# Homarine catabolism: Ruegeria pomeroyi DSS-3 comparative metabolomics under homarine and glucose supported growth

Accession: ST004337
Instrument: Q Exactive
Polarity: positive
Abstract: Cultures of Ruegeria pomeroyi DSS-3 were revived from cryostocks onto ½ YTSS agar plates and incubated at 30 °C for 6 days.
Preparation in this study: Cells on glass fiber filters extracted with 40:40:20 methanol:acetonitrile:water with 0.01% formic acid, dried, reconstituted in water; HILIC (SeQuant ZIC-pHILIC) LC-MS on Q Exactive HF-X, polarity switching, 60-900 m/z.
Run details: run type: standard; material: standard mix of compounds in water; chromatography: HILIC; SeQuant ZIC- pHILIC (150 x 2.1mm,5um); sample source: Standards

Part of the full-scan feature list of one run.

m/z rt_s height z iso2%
136.0618 413 3.9e6 1 11
112.0872 413 3.7e6 - -
140.0818 413 2.9e6 - -
110.0716 413 2.6e6 - -
114.0664 413 2.2e6 - -
124.0871 413 2.0e6 - -
122.0714 413 1.5e6 - -
136.0869 413 1.3e6 - -
143.0815 413 1.3e6 - -
154.0974 413 1.2e6 - -
141.0658 413 1.2e6 - -
85.0766 413 1.1e6 - -
155.0814 413 1.0e6 - -
111.0920 413 9.8e5 - -
137.0821 413 9.7e5 - -
151.0977 413 9.3e5 - -
102.0666 413 8.6e5 - -
115.0869 413 8.1e5 - -
126.0663 413 8.0e5 - -
113.0712 413 7.3e5 - -
95.0609 413 7.3e5 - -
170.0924 413 7.0e5 - -
145.0972 413 6.9e5 - -
252.1091 413 6.8e5 - -
99.0557 413 6.8e5 - -
126.1027 413 6.2e5 - -
84.0562 413 6.1e5 - -
121.0650 413 6.0e5 - -
103.0870 413 6.0e5 - -
127.0867 413 5.9e5 - -
87.0922 413 5.8e5 - -
150.1026 413 5.8e5 - -
169.0971 413 5.7e5 - -
163.0978 413 5.4e5 - -
89.0715 413 5.4e5 - -
169.1083 413 5.4e5 - -
117.0661 413 5.3e5 - -
139.0978 413 5.2e5 - -
131.0816 413 5.1e5 - -
152.0818 413 5.1e5 - -
128.0819 413 5.0e5 - -
125.0711 413 4.7e5 - -
156.0768 413 4.7e5 - -
125.0823 413 4.5e5 - -
168.1131 413 4.4e5 - -
149.0821 413 4.2e5 - -
123.0667 413 4.2e5 - -
109.0763 413 4.2e5 - -
164.0931 413 4.1e5 - -
123.0555 413 3.9e5 - -
157.0971 413 3.8e5 - -
139.0866 413 3.7e5 - -
86.0606 413 3.6e5 - -
99.0921 413 3.5e5 - -
142.0975 413 3.4e5 - -
100.0510 413 3.4e5 - -
111.0556 413 3.3e5 - -
121.0762 413 3.2e5 - -
108.0560 413 3.0e5 - -
190.1074 420 9.2e5 1 -
60.0452 420 3.6e5 - -
73.0767 422 7.5e6 - -
218.1387 422 6.7e6 1 -
98.0717 422 6.7e6 - -
101.0713 422 4.3e6 - -
232.1543 422 4.2e6 1 -
97.0765 422 3.0e6 - -
136.0618 422 2.9e6 1 8
112.0872 422 2.7e6 - -
114.0665 422 2.3e6 - -
166.1226 422 2.0e6 - -
141.0658 422 1.9e6 - -
102.0554 422 1.7e6 1 -
84.0450 422 1.6e6 - -
140.0818 422 1.5e6 - -
155.0814 422 1.5e6 - -
143.0815 422 1.4e6 - -
110.0716 422 1.3e6 - -
287.1247 422 1.2e6 1 -
102.0666 422 1.1e6 - -
124.0871 422 9.2e5 - -
85.0766 422 8.0e5 - -
89.0715 422 7.4e5 - -
115.0868 422 6.9e5 - -
117.0661 422 6.5e5 - -
154.0975 422 6.4e5 - -
103.0870 422 6.2e5 - -
169.0971 422 6.0e5 - -
252.1091 422 5.7e5 - -
99.0557 422 5.7e5 - -
113.0712 422 5.5e5 - -
95.0609 422 5.2e5 - -
157.0972 422 5.2e5 - -
131.0816 422 5.1e5 - -
126.0663 422 4.9e5 - -
136.0869 422 4.8e5 - -
151.0977 422 4.8e5 - -
145.0976 422 4.5e5 - -
123.0555 422 4.4e5 - -
126.1027 422 4.3e5 - -
75.0559 422 4.1e5 - -
128.0817 422 4.1e5 - -
122.0714 422 4.0e5 - -
87.0922 422 3.9e5 - -
156.0767 422 3.6e5 - -
159.0764 422 3.6e5 - -
111.0920 422 3.5e5 - -
202.1550 422 3.4e5 - -
121.0762 422 3.3e5 - -
125.0711 422 3.1e5 - -
94.0656 422 2.9e5 - -
100.0510 422 2.8e5 - -
144.1019 426 2.4e7 1 -
229.1216 432 3.9e5 - -
426.1526 434 3.5e5 1 -
340.1550 435 5.0e5 1 -
186.0597 437 1.4e6 1 -
104.1074 437 1.2e6 1 -
127.0728 438 1.5e8 1 -
310.1291 438 1.5e7 1 4
128.0698 438 3.1e6 1 -
85.0515 438 7.0e5 - -
168.0993 438 5.3e5 - -
287.1634 438 3.4e5 - -
184.0638 439 3.2e7 1 1
206.0458 439 3.1e6 - -
242.1169 439 1.1e6 - -
338.1604 439 4.3e5 - -
389.1022 440 1.3e6 1 -
405.0762 440 4.3e5 - -
98.0718 442 1.1e6 - -
73.0768 442 6.5e5 - -
112.0873 442 4.6e5 - -
101.0714 442 4.4e5 - -
114.0664 442 3.0e5 - -
222.0197 445 1.3e6 1 8
333.1148 446 4.7e5 - -
315.1582 446 3.9e5 - -
136.1122 446 3.8e5 - -
133.0319 449 2.8e6 1 5
150.0583 450 1.1e7 1 4
104.0532 450 7.2e5 - -
98.0717 450 5.8e5 - -
213.0986 450 3.5e5 - -
132.1020 453 9.5e6 1 -
234.0770 453 9.0e5 - -
194.0846 453 3.2e5 - -
86.0970 454 3.0e6 1 -
163.9811 456 3.3e5 - -
179.0047 457 1.9e8 1 -
119.9915 457 4.1e5 - -
60.0815 458 1.4e6 - -
237.0578 460 6.5e5 - -
85.0290 465 8.7e5 - -
114.0916 465 3.8e5 - -
204.1230 466 1.3e8 1 1
332.0965 466 1.0e6 1 -
307.0438 468 1.8e6 1 9
291.0698 469 5.2e6 1 2
559.1509 471 7.6e5 1 -
372.1513 471 5.3e5 1 -
314.1458 471 4.0e5 - -
137.0458 473 2.1e7 1 -
327.1411 473 7.0e5 - -
98.0717 475 8.4e5 - -
112.0873 475 5.3e5 - -
97.0765 475 5.1e5 - -
218.1387 475 5.0e5 - -
140.0818 475 4.3e5 - -
110.0716 475 4.1e5 - -
232.1544 475 3.7e5 - -
124.0871 475 3.6e5 - -
122.0715 475 3.0e5 - -
537.1689 476 3.1e5 - -
269.0880 477 6.0e6 1 1
138.0430 477 3.0e5 - -
234.0972 478 3.7e5 - -
266.1234 480 3.0e6 1 10
179.0047 482 2.2e7 1 -
98.0717 482 5.5e6 - -
73.0767 482 5.2e6 - -
164.0669 482 4.6e6 1 15
123.0405 482 3.5e6 1 15
101.0714 482 3.4e6 - -
112.0872 482 2.6e6 - -
97.0765 482 2.4e6 - -
218.1387 482 2.0e6 - -
114.0665 482 1.9e6 - -
171.1128 482 1.9e6 - -
232.1544 482 1.6e6 - -
136.0618 482 1.6e6 - -
110.0716 482 1.5e6 - -
144.1019 482 1.3e6 - -
124.0871 482 1.1e6 - -
102.0666 482 1.1e6 - -
117.0661 482 1.1e6 - -
94.0456 482 1.0e6 - -
95.0609 482 1.0e6 1 -
84.0450 482 8.8e5 - -
102.0554 482 8.7e5 - -
139.0182 482 8.7e5 - -
126.0663 482 7.8e5 - -
99.0557 482 7.3e5 - -
113.0713 482 6.6e5 - -
85.0767 482 6.6e5 - -
75.0560 482 6.0e5 - -
122.0714 482 5.6e5 - -
103.0870 482 5.6e5 - -
141.1135 482 4.9e5 - -
125.0711 482 4.4e5 - -
129.0660 482 3.6e5 - -
111.0557 482 3.3e5 - -
180.0444 482 3.3e5 - -
130.0863 482 2.9e5 - -
94.0657 482 2.8e5 - -
139.0501 484 1.3e8 1 -
121.0398 484 5.4e6 1 -
93.0452 484 1.7e6 1 -
140.0472 484 9.9e5 - -
180.0767 485 8.1e5 - -
98.0717 487 1.8e6 - -
73.0767 487 1.1e6 - -
101.0714 487 8.9e5 - -
112.0873 487 6.9e5 - -
97.0765 487 5.7e5 - -
110.0716 487 5.3e5 - -
140.0818 487 5.3e5 - -
114.0665 487 4.2e5 - -
122.0715 487 3.4e5 - -
124.0872 487 3.1e5 - -
138.0550 498 2.0e7 1 -
336.1652 511 3.8e5 - -
313.0893 512 7.7e5 1 -
206.1024 512 7.5e5 - -
87.0446 512 5.8e5 - -
308.1339 512 5.7e5 - -
189.0759 512 2.8e5 1 -
257.0995 514 1.6e6 1 1
104.0710 515 5.2e7 1 -
131.0704 515 3.4e5 - -
273.0734 515 3.0e5 1 9
280.1754 518 2.9e5 1 -
148.0968 519 4.7e6 1 -
118.0865 519 1.0e7 1 1
72.0815 520 2.3e6 1 -
123.0405 526 6.8e5 - -
122.0966 527 1.9e6 - -
86.0606 528 3.8e5 - -
179.0849 530 1.6e6 - -
122.0316 530 9.2e5 - -
121.0320 532 1.2e8 1 5
60.0645 532 6.7e5 - -
119.0898 532 3.4e5 - -
228.1959 532 2.8e5 - -
92.0374 533 1.0e6 - -
160.0968 535 2.0e8 1 1
161.0939 535 8.0e5 - -
88.0763 535 3.8e5 - -
218.1499 536 2.2e6 1 -
232.1179 539 4.1e6 1 1
60.0452 539 7.9e5 1 -
146.0812 541 3.0e5 - -
130.0863 542 4.2e7 1 -
84.0814 542 5.5e6 1 -
250.0510 544 4.0e5 - -
144.1019 547 3.8e5 - -
91.0547 550 3.5e5 - -
182.0812 551 6.0e6 1 -
165.0547 552 1.3e6 - -
123.0443 552 6.7e5 - -
119.0494 552 3.9e5 1 -
136.0757 553 1.6e6 1 -
118.0654 554 5.4e5 - -
147.0441 554 3.3e5 - -
60.0452 556 6.9e5 - -
92.0374 557 8.2e5 - -
160.0968 560 4.3e6 1 -
121.0320 560 2.5e6 - -
73.0767 560 1.4e6 - -
98.0718 560 1.4e6 - -
101.0714 560 9.9e5 - -
146.9804 560 5.8e5 - -
127.0728 560 5.2e5 - -
112.0872 560 5.2e5 - -
140.0818 560 5.1e5 - -
139.0179 560 4.4e5 - -
97.0765 560 4.1e5 - -
75.0560 560 3.6e5 - -
110.0716 560 2.8e5 - -
122.0966 561 1.8e6 - -
116.0709 562 3.5e7 1 -
70.0658 562 3.3e6 1 -
188.0353 562 1.4e6 - -
227.0792 562 1.2e6 1 -
126.0915 562 1.1e6 1 -
262.1284 563 9.8e7 1 -
211.1053 563 6.8e6 - -
157.0972 563 3.2e5 - -
149.0268 565 8.1e5 - -
377.2395 565 3.2e5 1 -
189.1234 565 3.4e7 1 -
87.0446 565 1.1e6 1 -
85.0290 565 6.2e5 - -
117.0549 565 2.8e5 - -
166.0533 566 7.6e6 1 5
264.1331 566 1.4e6 - -
206.1024 566 1.1e6 1 -
212.1081 566 5.7e5 - -
238.1285 566 5.6e5 - -
266.1596 566 5.4e5 - -
399.2214 566 4.7e5 - -
134.0813 567 5.3e5 - -
259.0578 567 4.9e5 - -
105.0550 567 4.3e5 - -
247.1765 567 3.2e5 - -
243.0840 568 2.9e6 1 -
94.0456 570 2.9e5 - -
229.1044 581 6.7e5 - -
211.0938 582 1.3e6 - -
86.0606 590 3.5e5 - -
250.0510 590 3.5e5 - -
234.0770 591 1.2e6 1 6
387.1229 591 4.7e5 - -
227.0525 592 1.6e7 1 1
212.0951 592 4.4e6 - -
243.0266 592 1.9e6 1 8
431.1163 592 1.0e6 1 4
119.0341 592 9.7e5 - -
407.1108 592 7.9e5 1 5
136.0618 592 3.6e5 - -
98.0605 593 3.2e6 1 -
144.0655 593 3.0e6 1 -
222.0972 593 2.5e6 1 2
205.0707 593 1.5e6 1 2
87.0446 593 1.5e6 1 -
101.0238 593 5.8e5 - -
250.1285 593 4.9e5 1 -
162.0761 594 3.4e7 1 1
116.0709 594 1.3e6 1 -
438.1406 594 8.0e5 - -
385.1288 595 1.2e7 1 1
213.0733 598 5.2e5 - -
596.2168 598 3.4e5 1 -
118.0654 600 3.8e5 - -
162.1124 601 6.8e7 1 1
163.1095 601 3.0e5 - -
62.0608 604 7.5e5 - -
146.1175 608 6.3e7 1 -
92.0375 610 7.1e5 - -
220.0638 610 2.9e5 1 -
144.1020 611 4.8e6 1 -
102.0554 616 3.6e5 1 -
120.0658 617 2.4e6 1 -
74.0608 619 4.0e5 1 -
242.0635 626 7.0e5 1 -
274.0897 626 3.9e5 1 3
102.1282 629 6.7e5 1 -
252.1078 631 4.7e6 1 2
162.0761 635 5.5e6 1 1
180.0866 635 4.9e6 1 1
202.0686 635 1.4e6 1 -
144.0656 637 4.3e5 - -
391.1744 637 3.0e5 - -
312.1165 638 6.6e5 1 -
220.0816 638 4.2e6 1 -
290.1345 638 3.6e6 1 2
234.0972 638 7.4e5 1 -
146.1176 648 1.8e6 - -
162.1125 648 9.6e5 - -
97.0765 648 4.2e5 - -
118.0654 648 4.1e5 - -
87.0923 648 3.5e5 - -
98.0718 648 3.1e5 - -
97.9918 648 3.0e5 - -
133.0608 660 4.6e5 - -
86.0607 661 1.0e6 1 -
132.0657 662 1.1e7 1 -
179.0737 668 1.3e7 1 4
90.0555 668 1.8e6 1 -
117.0549 668 9.5e5 1 -
230.1024 671 2.8e5 - -
169.0584 672 4.7e5 - -
84.0450 673 1.2e6 - -
203.1153 673 3.0e5 2 -
147.0764 675 1.0e7 1 -
130.0500 675 5.8e6 1 2
171.0764 675 5.0e5 - -
118.0654 675 4.0e5 - -
345.0781 676 2.4e6 1 4
280.0921 677 3.2e6 1 -
133.0608 677 1.2e6 - -
114.0665 677 8.1e5 1 -
104.1074 677 5.3e5 - -
60.0582 677 3.4e5 - -
537.1950 677 3.0e5 - -
132.0768 678 1.2e8 1 -
258.1101 678 2.1e7 1 2
355.0741 678 2.0e6 - -
133.0739 678 1.5e6 1 -
296.0659 678 7.4e5 1 12
